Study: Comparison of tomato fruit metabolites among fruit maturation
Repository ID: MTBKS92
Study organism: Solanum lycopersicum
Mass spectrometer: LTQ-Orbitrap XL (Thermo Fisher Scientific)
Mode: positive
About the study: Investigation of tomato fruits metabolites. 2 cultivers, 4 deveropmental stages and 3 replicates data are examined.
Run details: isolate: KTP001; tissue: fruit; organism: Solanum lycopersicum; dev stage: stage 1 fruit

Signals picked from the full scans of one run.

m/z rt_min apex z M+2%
139.988 97.99 3.5e5 - -
100.510 97.99 3.4e5 - -
289.889 97.99 2.3e5 - -
287.889 98.04 2.5e5 - -
182.985 98.06 1.3e6 1 -
102.091 98.06 7.3e5 - -
122.964 98.06 5.7e5 1 -
141.959 98.09 1.7e6 1 -
110.020 98.09 3.7e5 - -
102.091 98.18 7.9e5 - -
158.003 98.21 1.3e6 - -
141.959 98.21 1.2e6 - -
141.959 98.26 1.5e6 - -
182.985 98.26 1.0e6 - -
122.964 98.26 5.3e5 - -
110.020 98.26 3.0e5 - -
113.964 98.29 5.0e5 - -
132.004 98.38 4.8e5 - -
158.003 98.41 1.4e6 - -
102.091 98.53 1.0e6 - -
158.003 98.56 1.5e6 - -
141.959 98.59 9.6e5 - -
171.149 98.62 2.8e5 - -
141.959 98.80 7.4e5 - -
182.985 98.93 6.5e5 - -
195.088 98.93 2.2e5 - -
171.149 98.96 3.3e5 - -
195.088 99.17 2.3e5 - -
102.091 99.20 1.0e6 - -
158.003 99.26 1.1e6 - -
182.985 99.29 5.0e5 - -
141.959 99.36 7.0e5 - -
102.091 99.42 1.1e6 - -
102.091 99.64 9.5e5 - -
171.149 99.82 3.9e5 - -
102.091 99.88 9.5e5 - -
